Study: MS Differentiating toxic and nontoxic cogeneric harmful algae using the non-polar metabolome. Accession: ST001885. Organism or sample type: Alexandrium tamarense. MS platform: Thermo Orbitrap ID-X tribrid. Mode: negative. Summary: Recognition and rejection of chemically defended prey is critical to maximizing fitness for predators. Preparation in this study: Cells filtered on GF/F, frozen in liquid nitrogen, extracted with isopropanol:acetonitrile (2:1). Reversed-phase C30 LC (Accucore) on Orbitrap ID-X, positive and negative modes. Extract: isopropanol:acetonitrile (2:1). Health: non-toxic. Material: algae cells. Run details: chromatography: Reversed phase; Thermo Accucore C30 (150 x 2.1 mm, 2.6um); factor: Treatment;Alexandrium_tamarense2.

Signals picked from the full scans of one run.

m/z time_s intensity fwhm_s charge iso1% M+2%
401.291 83 4.9e5 17 - - -
529.339 83 4.7e5 33 - - -
329.270 83 4.5e5 9 - - -
583.348 83 4.1e5 49 - - -
597.364 83 3.6e5 56 - - -
468.305 83 2.2e5 20 - - -
557.287 83 2.2e5 8 - - -
725.412 83 1.7e5 7 - - -
833.403 83 3.9e5 8 - - -
464.274 83 3.1e5 13 - - -
388.278 83 1.8e5 8 - - -
337.238 84 6.5e5 10 1 23 -
585.364 84 3.8e5 49 - - -
527.254 84 3.8e5 9 - - -
391.216 84 3.3e5 5 - - -
456.305 84 3.1e5 36 - - -
565.338 84 2.1e5 12 - - -
545.254 85 2.5e5 8 - - -
395.280 85 1.3e6 24 1 25 -
312.226 85 4.8e5 18 - - -
536.345 85 3.5e5 9 - - -
609.364 85 2.8e5 57 - - -
1127.724 85 2.5e5 4 1 64 -
173.435 85 2.2e5 8 - - -
393.265 85 2.0e5 29 - - -
599.289 85 1.9e5 22 - - -
463.271 86 1.1e6 12 - - -
481.318 86 8.0e5 41 1 29 -
357.264 86 7.6e5 13 1 25 -
293.213 86 5.0e5 8 - - -
451.307 86 4.1e5 40 - - -
469.237 86 2.7e5 13 - - -
415.307 86 2.6e5 29 - - -
530.343 86 2.2e5 12 - - -
598.367 86 2.0e5 18 - - -
172.832 86 2.0e5 24 - - -
487.328 86 1.8e5 32 - - -
291.197 86 5.3e5 9 1 20 -
486.316 86 2.6e5 18 - - -
313.175 86 2.0e5 3 - - -
